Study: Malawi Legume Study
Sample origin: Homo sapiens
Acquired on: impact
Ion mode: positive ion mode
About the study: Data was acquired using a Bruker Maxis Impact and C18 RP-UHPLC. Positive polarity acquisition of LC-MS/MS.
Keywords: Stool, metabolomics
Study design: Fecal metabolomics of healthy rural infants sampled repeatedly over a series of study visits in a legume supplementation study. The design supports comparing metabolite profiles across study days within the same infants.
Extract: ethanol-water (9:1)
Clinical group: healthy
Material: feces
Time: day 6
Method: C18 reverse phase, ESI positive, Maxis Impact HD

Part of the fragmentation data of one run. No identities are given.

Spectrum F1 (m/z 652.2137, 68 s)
204.0927,2 / 264.1250,3 / 337.0641,11 / 337.1071,100 / 338.1089,28 / 359.3904,3 / 394.8260,3 / 439.8080,3 / 452.9957,3 / 453.1049,3 / 464.1752,3 / 492.9848,3 / 552.1559,3 / 622.0222,2

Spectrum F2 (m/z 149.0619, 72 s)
77.0391,4 / 87.0467,4 / 105.0301,7 / 121.0299,9 / 122.0284,5 / 130.0107,3 / 132.0037,5 / 132.9637,3 / 137.0113,2 / 142.9877,3 / 149.0590,100

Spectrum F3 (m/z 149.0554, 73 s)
84.9583,14 / 102.9702,11 / 105.0345,100 / 106.0246,15 / 106.0398,18 / 116.9887,18 / 130.0857,18 / 131.9999,17 / 139.0161,20

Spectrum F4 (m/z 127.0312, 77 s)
83.0848,12 / 84.9600,100 / 102.9752,11 / 110.0352,13 / 116.0009,18 / 116.9699,18

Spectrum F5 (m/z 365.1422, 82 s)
96.0517,65 / 165.0447,61 / 187.0316,58 / 190.9617,65 / 191.0587,71 / 248.9468,100 / 274.9122,87 / 297.8685,71 / 312.9045,87 / 314.8774,74 / 314.9118,58 / 335.0320,68 / 338.9274,65 / 347.2685,61

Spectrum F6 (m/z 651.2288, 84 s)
264.9854,3 / 325.2574,4 / 337.0318,6 / 337.1040,100 / 338.1136,22 / 339.1097,10 / 356.9942,3 / 381.6876,6 / 408.8750,4 / 445.0157,5 / 499.1605,4 / 500.5566,6 / 518.8711,4 / 622.0435,4

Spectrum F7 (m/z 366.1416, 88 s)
140.0686,34 / 181.0494,39 / 208.0291,34 / 227.0631,42 / 255.0627,50 / 287.1604,37 / 295.0450,42 / 303.2078,40 / 305.8435,60 / 321.9435,53 / 337.2081,60 / 341.2113,39 / 356.2532,37 / 366.1445,100

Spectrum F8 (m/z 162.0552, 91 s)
108.0353,6 / 116.0486,15 / 125.0222,7 / 134.0574,10 / 135.0596,4 / 140.9785,4 / 144.0423,15 / 147.0136,5 / 148.0339,6 / 162.0557,100

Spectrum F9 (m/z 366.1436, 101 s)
95.0852,54 / 175.1113,50 / 176.0367,48 / 221.0731,60 / 256.9799,46 / 283.9491,52 / 315.9598,66 / 323.1851,48 / 323.8713,44 / 337.2056,60 / 342.2122,56 / 357.2303,46 / 359.6631,46 / 366.1383,100

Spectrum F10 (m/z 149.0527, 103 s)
95.0439,17 / 97.9911,18 / 101.9824,15 / 102.0507,13 / 105.0339,100 / 117.0141,11 / 125.0362,10 / 127.0142,21 / 130.0089,20 / 130.0455,13 / 132.0058,40 / 135.0441,15 / 139.0129,15 / 139.9818,15

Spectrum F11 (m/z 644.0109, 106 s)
149.0568,11 / 170.9783,7 / 186.1389,7 / 218.9393,6 / 289.0138,7 / 310.0936,6 / 409.4480,6 / 481.9637,6 / 509.3309,6 / 510.4231,6 / 525.2001,7 / 594.9579,7 / 640.9536,6 / 644.0147,100

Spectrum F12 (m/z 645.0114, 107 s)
105.0339,100 / 149.0069,85 / 186.0747,63 / 284.0382,68 / 349.1086,73 / 450.8319,59 / 451.0201,59 / 478.5212,63 / 485.9734,61 / 533.9974,66 / 583.0427,76 / 597.1486,61 / 605.8960,61 / 628.7203,83

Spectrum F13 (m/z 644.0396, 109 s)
126.0533,95 / 138.0568,82 / 203.0838,59 / 231.0159,67 / 316.1018,67 / 365.1384,64 / 408.0721,97 / 413.6937,74 / 497.0385,69 / 525.8734,100 / 526.1036,67 / 529.1654,67 / 558.9144,62 / 566.7518,62

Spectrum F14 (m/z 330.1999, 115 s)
136.0530,6 / 149.0605,100 / 150.0649,6 / 156.0743,16 / 163.0356,24 / 173.1370,7 / 181.1295,6 / 211.1475,8 / 249.1056,8 / 274.1550,13 / 285.0084,6 / 296.1511,7 / 308.0520,6 / 313.1726,6

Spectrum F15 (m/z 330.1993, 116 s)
105.0283,15 / 120.0943,13 / 135.0451,16 / 149.0598,100 / 150.0608,15 / 156.0780,45 / 157.0817,11 / 163.0343,12 / 182.0810,10 / 183.1500,24 / 213.1634,11 / 274.1558,14 / 323.1350,10 / 330.2027,19

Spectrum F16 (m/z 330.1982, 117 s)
81.0319,7 / 86.0961,7 / 97.0244,7 / 105.0332,18 / 127.0726,7 / 149.0592,100 / 156.0781,17 / 169.1367,11 / 183.1473,7 / 239.1855,8 / 269.0392,10 / 294.1790,7 / 310.0574,7 / 313.1933,6

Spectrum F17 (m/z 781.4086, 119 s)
140.0702,32 / 170.0982,23 / 171.1094,39 / 181.0786,24 / 181.0909,29 / 187.1076,100 / 199.1125,49 / 367.1979,36 / 368.1978,33 / 450.6748,25 / 542.0318,24 / 553.2985,45 / 573.4089,24 / 595.3044,24

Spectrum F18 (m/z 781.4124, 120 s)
83.0863,12 / 138.0496,13 / 169.1026,12 / 181.0961,15 / 355.1568,13 / 355.1942,12 / 356.1986,19 / 367.2077,23 / 389.0031,16 / 419.3922,14 / 421.3802,14 / 524.8345,14 / 606.8724,14 / 781.4078,100

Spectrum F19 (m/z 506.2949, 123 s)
97.0429,4 / 126.0544,22 / 195.0822,4 / 195.1152,8 / 213.1204,4 / 215.1385,8 / 257.8398,4 / 275.2678,5 / 312.1965,17 / 410.8166,4 / 451.0500,5 / 490.1816,5 / 500.6008,5 / 506.2971,100

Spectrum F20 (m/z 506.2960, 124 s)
98.0586,12 / 154.0457,6 / 204.0847,7 / 215.1403,22 / 216.1367,9 / 238.1556,5 / 312.1892,16 / 313.1958,7 / 403.4105,6 / 409.2418,17 / 410.2636,10 / 484.2047,6 / 503.9253,6 / 506.2972,100

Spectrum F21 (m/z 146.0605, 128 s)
84.0779,6 / 99.0390,5 / 108.9645,9 / 121.0248,6 / 122.0167,6 / 128.0488,25 / 129.0546,4 / 133.9832,12 / 146.0586,100

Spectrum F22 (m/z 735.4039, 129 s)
105.0235,10 / 167.1173,12 / 169.0984,41 / 177.0853,11 / 178.0557,9 / 274.1369,16 / 371.1918,100 / 371.3132,12 / 493.8893,10 / 594.6924,11 / 614.0491,11 / 642.0825,12 / 662.8138,11 / 735.4007,75

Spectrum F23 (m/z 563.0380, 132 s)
173.0242,8 / 210.9251,7 / 259.0284,7 / 271.0381,12 / 273.0291,10 / 282.0917,8 / 293.0141,100 / 294.0217,12 / 295.0116,21 / 311.0244,19 / 337.1046,10 / 345.0004,9 / 350.1427,8 / 418.1594,8

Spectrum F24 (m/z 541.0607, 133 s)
115.0369,6 / 155.0683,7 / 156.0115,55 / 196.8858,7 / 210.0516,6 / 253.1851,6 / 271.0315,100 / 271.1248,6 / 272.0365,16 / 273.0315,14 / 397.9768,6 / 501.0125,6 / 501.9733,6 / 538.2504,10

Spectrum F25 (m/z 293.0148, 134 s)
83.0864,9 / 134.0571,10 / 147.0509,10 / 149.0131,10 / 180.0063,7 / 189.0060,11 / 197.9891,7 / 201.0111,11 / 251.1440,8 / 257.0027,11 / 269.0256,8 / 270.1321,8 / 276.1789,8 / 293.0172,100

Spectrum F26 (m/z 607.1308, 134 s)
98.0591,6 / 146.0340,8 / 271.0367,14 / 296.1259,7 / 318.3329,6 / 333.0630,6 / 337.1028,100 / 338.1060,26 / 338.9921,6 / 387.0362,6 / 480.5307,5 / 535.9542,7 / 550.1958,6 / 605.1105,7

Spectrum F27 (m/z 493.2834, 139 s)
100.0779,16 / 129.1406,16 / 147.0429,49 / 204.1066,20 / 251.0714,16 / 263.0742,21 / 265.0885,17 / 278.0211,15 / 320.1339,13 / 348.1075,13 / 349.2648,15 / 375.2487,20 / 376.2357,16 / 493.2798,100

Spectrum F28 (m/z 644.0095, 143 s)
107.9500,14 / 161.0597,10 / 168.0694,8 / 177.0502,8 / 190.0485,8 / 303.0753,9 / 360.0138,10 / 390.1070,12 / 395.9086,9 / 509.2913,11 / 529.3080,8 / 641.0037,10 / 641.7513,8 / 644.0121,100

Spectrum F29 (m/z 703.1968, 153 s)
127.0479,9 / 162.0552,100 / 163.0607,26 / 190.0526,20 / 208.0744,7 / 316.0832,13 / 334.0975,7 / 352.1060,16 / 407.1161,8 / 408.9732,8 / 485.3165,8 / 644.0116,11 / 685.1921,8 / 703.2053,50

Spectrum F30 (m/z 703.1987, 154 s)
138.0561,11 / 162.0553,100 / 163.0570,20 / 190.0517,46 / 208.0619,32 / 209.0603,8 / 280.0823,9 / 334.0896,13 / 352.1031,15 / 353.0934,8 / 442.1103,8 / 570.5748,8 / 644.0034,8 / 703.1949,66

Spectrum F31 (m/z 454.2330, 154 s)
140.0611,26 / 143.0809,31 / 147.0469,77 / 165.9879,25 / 173.0160,30 / 204.1067,88 / 292.2004,100 / 308.1949,48 / 309.0970,30 / 349.9276,35 / 359.1273,28 / 384.6818,27 / 435.0973,28 / 452.6979,29

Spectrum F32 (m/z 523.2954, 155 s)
126.0563,11 / 167.1202,7 / 183.1505,15 / 195.1189,14 / 211.1483,28 / 215.1360,47 / 312.1922,100 / 313.1962,13 / 337.1022,9 / 409.1757,7 / 409.2422,35 / 410.2507,16 / 521.7252,8 / 523.2924,29

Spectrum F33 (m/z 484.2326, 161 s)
145.0281,38 / 149.0607,23 / 163.0393,58 / 177.0562,85 / 178.0586,55 / 210.8956,26 / 234.1098,65 / 260.0429,17 / 304.2054,23 / 308.1940,62 / 310.1901,17 / 322.2184,100 / 323.2265,18 / 337.1051,28

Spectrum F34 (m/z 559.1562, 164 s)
85.0956,4 / 97.0403,4 / 146.0646,7 / 162.0551,100 / 163.0578,7 / 190.0492,31 / 191.0501,6 / 208.0605,33 / 209.0642,5 / 334.0909,30 / 335.1053,6 / 352.1062,10 / 353.1065,9 / 557.2267,6

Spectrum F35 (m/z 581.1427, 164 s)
87.0434,10 / 143.1254,12 / 216.1405,13 / 374.0914,14 / 398.7067,11 / 401.4424,15 / 409.2463,10 / 437.2397,12 / 441.7053,10 / 475.1600,10 / 505.1143,14 / 526.7385,11 / 578.3565,16 / 581.1356,100

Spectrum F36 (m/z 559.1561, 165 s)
109.0301,8 / 131.0009,8 / 162.0562,100 / 163.0574,14 / 190.0508,36 / 208.0613,47 / 316.0845,6 / 334.0922,34 / 346.9413,8 / 352.1074,8 / 353.1129,9 / 427.2251,6 / 437.0753,6 / 556.1312,7

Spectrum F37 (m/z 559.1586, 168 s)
109.0288,8 / 127.0365,5 / 144.0454,7 / 162.0554,100 / 163.0588,16 / 190.0494,53 / 208.0611,45 / 280.0885,8 / 292.2047,5 / 316.0824,7 / 334.0953,30 / 352.0912,10 / 488.1266,5 / 556.1445,7

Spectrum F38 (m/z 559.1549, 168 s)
127.0410,9 / 145.0472,9 / 162.0560,100 / 163.0571,7 / 190.0512,50 / 208.0595,38 / 244.1297,7 / 247.1102,7 / 256.0652,8 / 262.0706,8 / 301.0146,7 / 334.0926,40 / 352.1024,27 / 559.1591,24

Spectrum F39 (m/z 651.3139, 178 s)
162.0536,5 / 163.0373,5 / 224.7592,4 / 254.1251,4 / 287.1222,6 / 337.1040,100 / 338.1142,17 / 362.0563,5 / 389.1266,5 / 579.0045,4 / 620.3614,4 / 634.2896,4 / 636.1102,4 / 651.3167,13

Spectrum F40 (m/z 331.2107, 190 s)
91.0543,3 / 105.0326,4 / 113.0688,2 / 144.0321,4 / 147.0437,5 / 149.0614,36 / 150.0630,4 / 178.1237,3 / 211.1418,2 / 295.1672,4 / 314.2720,3 / 328.9692,2 / 329.1899,6 / 331.2116,100

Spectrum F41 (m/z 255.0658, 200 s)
105.0346,8 / 117.0674,7 / 144.1029,7 / 145.0286,8 / 153.0632,12 / 157.0635,7 / 194.1488,7 / 199.0798,10 / 200.0819,7 / 227.0425,7 / 228.0767,9 / 234.0321,7 / 237.1411,7 / 255.0689,100

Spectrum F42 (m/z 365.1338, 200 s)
123.0717,83 / 177.0582,80 / 197.0176,59 / 197.1326,73 / 197.9985,73 / 201.0072,61 / 220.0133,68 / 255.0817,63 / 279.0043,76 / 291.1598,63 / 295.0503,83 / 338.2211,100 / 363.1934,88 / 363.2582,61

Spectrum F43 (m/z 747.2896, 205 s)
173.0243,8 / 234.0123,8 / 256.1250,9 / 277.0395,11 / 336.1667,12 / 363.0233,8 / 388.1039,11 / 424.2099,8 / 433.1697,100 / 434.1830,26 / 435.1822,8 / 468.3102,9 / 552.5551,12 / 734.2307,13

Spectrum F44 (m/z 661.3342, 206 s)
110.0725,25 / 168.0800,12 / 194.1297,38 / 195.1340,13 / 220.1068,16 / 222.1209,61 / 283.1139,13 / 315.2212,14 / 337.1093,12 / 461.5231,14 / 508.0747,13 / 552.8287,14 / 659.2471,17 / 661.3396,100

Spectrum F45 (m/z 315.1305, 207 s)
105.0344,10 / 109.0983,3 / 149.0594,100 / 150.0625,13 / 151.0422,2 / 177.0265,4 / 200.1172,3 / 219.0220,3 / 227.1194,5 / 255.1159,11 / 286.2444,3 / 287.1501,3 / 294.1048,3 / 297.1242,3

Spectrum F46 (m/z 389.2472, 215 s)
76.0384,5 / 95.0566,3 / 103.0478,3 / 127.0870,4 / 137.0662,4 / 176.8965,4 / 250.9508,6 / 333.0506,4 / 337.1184,4 / 338.2581,4 / 366.1297,5 / 387.0968,5 / 387.2356,19 / 389.2509,100

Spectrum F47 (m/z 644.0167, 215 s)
119.0527,13 / 149.0613,10 / 245.1637,10 / 329.9694,9 / 376.8567,12 / 468.2023,11 / 499.0242,12 / 508.4437,13 / 526.2712,14 / 594.6732,13 / 603.0784,14 / 641.2755,16 / 642.2083,12 / 644.0130,100

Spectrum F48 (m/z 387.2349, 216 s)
159.1211,15 / 181.1065,11 / 235.1566,10 / 247.0404,9 / 247.1491,9 / 268.9632,9 / 288.1217,9 / 291.2094,13 / 335.2513,10 / 353.2442,29 / 354.2549,9 / 367.6849,12 / 371.2630,28 / 387.2392,100

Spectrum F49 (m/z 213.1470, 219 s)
120.9833,8 / 125.0928,8 / 125.9898,8 / 134.0156,7 / 144.0772,8 / 150.0644,7 / 155.1093,10 / 162.0027,7 / 167.1331,8 / 169.0457,10 / 180.0388,14 / 194.9587,7 / 195.1370,11 / 213.1433,100

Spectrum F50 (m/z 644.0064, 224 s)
151.0825,9 / 159.0699,10 / 175.0406,10 / 177.0976,14 / 309.0009,11 / 316.3256,10 / 337.1154,11 / 413.3005,12 / 414.1748,10 / 478.2663,10 / 487.1720,12 / 499.5875,18 / 541.7096,12 / 644.0151,100

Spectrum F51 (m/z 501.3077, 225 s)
214.1043,10 / 217.1756,37 / 229.1521,20 / 245.1688,56 / 256.0783,10 / 273.1602,100 / 274.1600,28 / 275.9475,12 / 321.8954,11 / 330.1332,12 / 338.0021,10 / 358.2480,10 / 386.2480,74 / 387.2480,43

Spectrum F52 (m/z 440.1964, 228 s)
98.9736,7 / 118.0372,10 / 123.0401,7 / 145.0293,22 / 177.0563,100 / 178.0619,28 / 204.0545,7 / 205.0645,7 / 235.0702,11 / 271.0769,7 / 297.9768,7 / 323.0918,16 / 422.1689,8 / 438.1626,8

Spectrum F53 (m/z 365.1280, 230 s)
121.0613,72 / 123.0577,61 / 169.0832,52 / 174.1337,54 / 222.1856,54 / 238.1053,100 / 265.0269,87 / 275.1797,61 / 276.2047,57 / 302.1098,52 / 303.1030,65 / 333.0076,63 / 348.0428,54 / 351.0354,83

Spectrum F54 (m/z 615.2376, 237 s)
145.0308,16 / 177.0554,100 / 178.0581,14 / 204.9762,11 / 214.0461,11 / 245.9386,17 / 318.1532,10 / 337.1053,13 / 421.3373,14 / 422.1520,11 / 439.1836,36 / 445.1133,11 / 455.2020,13 / 615.2378,59

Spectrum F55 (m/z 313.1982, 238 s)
77.0387,3 / 85.0255,4 / 96.0163,3 / 105.0321,8 / 141.0245,5 / 148.0431,4 / 149.0605,100 / 150.0638,3 / 168.8811,4 / 255.1598,4 / 266.0406,3 / 271.1521,4 / 272.9920,4 / 313.1974,20

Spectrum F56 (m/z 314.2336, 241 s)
85.0289,7 / 105.0339,6 / 130.0775,3 / 142.0114,3 / 149.0592,100 / 150.0611,10 / 157.0159,3 / 246.1491,4 / 255.1565,6 / 271.1736,3 / 275.1358,3 / 298.1304,3 / 312.2149,7 / 314.2360,56

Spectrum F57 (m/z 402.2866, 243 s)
95.0861,8 / 141.0052,9 / 141.1263,9 / 154.9239,9 / 163.0373,14 / 186.9503,8 / 197.2018,10 / 240.0951,8 / 255.0130,10 / 263.1152,9 / 285.9533,10 / 343.1960,9 / 392.7560,10 / 402.2867,100

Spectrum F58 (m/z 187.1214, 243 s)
82.0741,7 / 84.0416,7 / 84.9599,16 / 104.0488,9 / 123.0821,8 / 144.0650,13 / 162.0119,10 / 170.0116,8 / 170.0595,12 / 177.0219,9 / 181.0048,9 / 181.1264,9 / 183.0144,10 / 187.1233,100

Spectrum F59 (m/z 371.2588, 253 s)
133.1028,11 / 143.0864,9 / 145.1008,10 / 149.0599,10 / 157.0280,9 / 223.1470,14 / 297.1865,14 / 317.2229,13 / 335.2364,30 / 336.2434,11 / 353.2473,100 / 354.2531,24 / 355.2554,9 / 371.2620,88

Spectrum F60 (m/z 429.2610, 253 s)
81.0344,5 / 86.0975,3 / 116.0703,4 / 157.1009,3 / 169.0968,3 / 179.0189,4 / 223.0383,5 / 253.0503,4 / 265.1525,3 / 277.1013,3 / 319.0529,3 / 353.2518,5 / 427.2024,5 / 429.2607,100

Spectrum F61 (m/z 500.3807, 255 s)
101.1006,34 / 117.0871,91 / 144.0883,34 / 155.0131,34 / 175.1364,99 / 185.9915,37 / 205.1593,33 / 233.1701,37 / 237.0599,40 / 251.1642,42 / 291.2218,40 / 483.3489,100 / 484.3564,63 / 500.3842,79

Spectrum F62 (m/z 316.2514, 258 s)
85.0281,25 / 105.0356,15 / 121.0763,4 / 149.0603,100 / 150.0615,5 / 150.9911,5 / 194.0209,4 / 199.0793,4 / 226.1870,4 / 250.9372,4 / 256.9975,4 / 261.9358,5 / 292.1708,4 / 316.2500,33

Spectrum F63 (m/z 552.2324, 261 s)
81.0704,8 / 201.0371,8 / 335.0481,8 / 395.2339,24 / 413.2365,33 / 414.2370,8 / 415.2490,11 / 431.2412,23 / 493.1463,11 / 493.1890,36 / 511.2037,49 / 529.2138,100 / 530.2226,14 / 531.2262,17

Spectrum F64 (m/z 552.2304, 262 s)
251.0969,16 / 339.2656,11 / 395.2242,22 / 397.2744,16 / 413.2360,36 / 431.2479,23 / 432.2607,12 / 493.1932,25 / 494.1918,11 / 511.2058,46 / 513.1970,17 / 529.2139,100 / 530.2231,44 / 531.2220,11

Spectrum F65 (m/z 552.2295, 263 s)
190.9523,10 / 269.1044,9 / 363.0680,9 / 395.2277,16 / 396.2357,8 / 413.2384,23 / 414.2313,11 / 431.2530,27 / 449.2494,10 / 493.2151,14 / 511.2036,12 / 513.2122,10 / 529.2165,100 / 530.2233,21

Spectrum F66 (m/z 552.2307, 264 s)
201.1693,11 / 315.0125,9 / 395.2252,28 / 396.2392,11 / 413.2363,36 / 414.2368,18 / 431.2464,17 / 493.1937,22 / 511.2031,45 / 511.4712,9 / 512.2093,24 / 529.2109,100 / 530.2160,36 / 531.2164,20

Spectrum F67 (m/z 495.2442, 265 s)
147.0501,15 / 175.1121,13 / 188.9957,11 / 193.0229,10 / 266.9837,12 / 281.0284,11 / 288.7996,12 / 310.6782,13 / 313.2778,12 / 397.2710,100 / 397.8756,12 / 398.2694,34 / 423.3137,12 / 465.2582,11

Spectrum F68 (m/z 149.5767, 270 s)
88.9496,30 / 98.9859,45 / 105.0320,100 / 106.0437,50 / 124.0355,52 / 134.0164,45

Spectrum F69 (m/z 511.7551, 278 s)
107.0862,13 / 170.9947,16 / 173.1377,16 / 189.0111,14 / 279.0392,19 / 293.0203,21 / 419.2326,13 / 481.0847,26 / 482.0922,13 / 491.2463,27 / 500.1811,14 / 500.2457,100 / 500.7490,83 / 501.2447,25

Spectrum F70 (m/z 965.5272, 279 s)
331.1023,72 / 391.1425,18 / 445.0616,18 / 445.1262,34 / 475.3533,23 / 507.1307,100 / 525.1373,21 / 587.3527,21 / 623.3174,18 / 667.4129,20 / 814.0732,18 / 815.9178,20 / 918.3223,18 / 920.9520,27

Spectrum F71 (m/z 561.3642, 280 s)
123.0943,8 / 168.0343,8 / 173.1345,7 / 203.1698,7 / 243.2188,6 / 301.2954,7 / 367.3272,11 / 368.3408,10 / 453.1403,8 / 495.6885,8 / 500.2245,9 / 500.7418,8 / 541.3940,10 / 561.3630,100

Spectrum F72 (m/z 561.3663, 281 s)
165.0805,9 / 198.9490,7 / 341.9352,9 / 347.1494,10 / 364.1673,8 / 366.3487,8 / 367.3394,21 / 377.1276,8 / 385.3551,9 / 399.0789,10 / 534.1476,10 / 553.5853,9 / 558.3792,9 / 561.3647,100

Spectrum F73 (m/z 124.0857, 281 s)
123.0529,12 / 124.0392,11 / 124.0862,100

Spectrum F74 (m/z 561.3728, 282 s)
109.1036,14 / 142.9357,18 / 189.1229,11 / 243.0275,10 / 289.1090,11 / 308.0736,12 / 308.9859,14 / 318.9695,11 / 367.3393,11 / 414.9261,10 / 465.2844,11 / 478.1146,10 / 558.2617,13 / 561.3645,100

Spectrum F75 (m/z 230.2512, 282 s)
113.0738,9 / 123.0386,7 / 130.0680,8 / 136.0862,8 / 149.1078,8 / 159.0064,10 / 161.0109,7 / 172.0830,10 / 193.0598,10 / 212.2450,7 / 216.0545,7 / 218.0712,9 / 228.0608,8 / 230.2485,100

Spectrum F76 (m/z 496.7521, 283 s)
129.0548,14 / 159.0135,12 / 189.0072,11 / 310.9077,13 / 436.9774,10 / 451.0803,24 / 476.2355,10 / 476.4622,12 / 476.7120,15 / 485.1592,12 / 485.2358,100 / 485.7439,92 / 486.2408,18 / 488.6939,16

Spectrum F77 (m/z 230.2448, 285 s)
134.0123,55 / 148.0876,100 / 160.0356,47 / 162.0060,53 / 171.0897,43 / 172.0865,55 / 187.0171,52 / 188.1296,33 / 190.0352,36 / 206.0411,47 / 212.2351,91 / 212.9919,40 / 215.0351,45 / 219.1307,45

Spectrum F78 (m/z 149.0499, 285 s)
88.0137,43 / 105.0374,100 / 122.0154,36

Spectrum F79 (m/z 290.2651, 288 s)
116.0710,43 / 131.0253,30 / 140.0684,21 / 144.1021,20 / 149.0087,18 / 157.0268,17 / 210.2213,23 / 242.2518,100 / 243.2599,19 / 249.0213,16 / 254.1381,16 / 274.0439,21 / 276.9843,19 / 288.2959,19

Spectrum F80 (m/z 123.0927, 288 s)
79.0184,39 / 105.0679,41 / 123.0902,100

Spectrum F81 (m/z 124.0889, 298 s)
83.0604,13 / 84.0414,3 / 84.9601,3 / 107.0637,4 / 108.0246,4 / 112.0384,3 / 124.0870,100

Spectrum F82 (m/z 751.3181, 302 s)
151.0774,6 / 201.9902,6 / 301.1198,6 / 436.7622,6 / 437.1465,17 / 437.1929,100 / 438.1126,6 / 438.1996,35 / 440.2128,15 / 478.9436,6 / 586.2158,6 / 591.1949,6 / 626.7330,9 / 635.7614,7

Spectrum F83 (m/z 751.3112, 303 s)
152.0049,4 / 194.9675,4 / 288.1551,5 / 310.9461,5 / 337.1069,13 / 437.1938,100 / 437.2769,5 / 437.9030,5 / 438.1981,36 / 500.8540,7 / 504.1779,5 / 537.0448,8 / 701.7404,4 / 727.0234,4

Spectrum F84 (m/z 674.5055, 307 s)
81.0717,36 / 117.0918,51 / 118.0940,48 / 158.1161,34 / 175.1370,39 / 179.0670,34 / 222.9065,32 / 291.2208,32 / 302.1261,34 / 336.9818,38 / 365.1405,59 / 536.5540,54 / 607.0627,36 / 674.5129,100

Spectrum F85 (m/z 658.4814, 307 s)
115.0765,10 / 117.0914,100 / 123.1188,10 / 140.0632,10 / 175.1329,42 / 188.9611,12 / 201.1342,12 / 233.1766,36 / 291.2177,12 / 337.1040,11 / 394.9430,12 / 407.3005,14 / 541.3729,10 / 587.1339,10

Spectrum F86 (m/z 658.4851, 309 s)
77.0630,9 / 117.0919,100 / 175.1343,68 / 176.1337,11 / 204.0439,9 / 233.1758,44 / 251.1983,10 / 273.1313,10 / 291.1906,11 / 311.0543,10 / 338.1221,10 / 349.2578,13 / 425.3701,11 / 658.4918,18

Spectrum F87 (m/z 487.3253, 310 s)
173.0509,7 / 242.1808,8 / 244.9329,7 / 245.9580,8 / 248.0390,7 / 266.0321,9 / 314.2662,8 / 358.0501,10 / 368.9614,8 / 379.9559,7 / 427.8958,9 / 447.2408,7 / 484.4973,8 / 487.3270,100

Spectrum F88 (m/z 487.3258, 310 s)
158.9633,6 / 231.0720,6 / 279.0580,6 / 305.0398,6 / 313.2747,9 / 315.6662,6 / 325.6506,8 / 411.1931,7 / 413.2429,8 / 429.2141,8 / 438.2639,10 / 465.2145,7 / 467.3529,6 / 487.3253,100

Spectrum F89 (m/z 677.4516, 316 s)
124.0807,11 / 126.0497,9 / 175.1331,15 / 233.1745,15 / 278.2580,12 / 337.1142,15 / 338.0820,9 / 365.1369,24 / 486.2107,9 / 537.5468,9 / 542.0857,10 / 658.5092,13 / 674.5041,15 / 677.4473,100

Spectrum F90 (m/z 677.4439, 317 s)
161.1314,8 / 175.9467,8 / 196.9548,8 / 256.9923,10 / 357.1754,9 / 365.1051,10 / 365.1369,14 / 448.4307,9 / 492.8313,10 / 537.2403,10 / 538.5087,12 / 567.2097,9 / 615.0302,9 / 677.4439,100

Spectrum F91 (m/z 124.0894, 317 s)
122.9589,4 / 123.0884,13 / 124.0339,3 / 124.0877,100
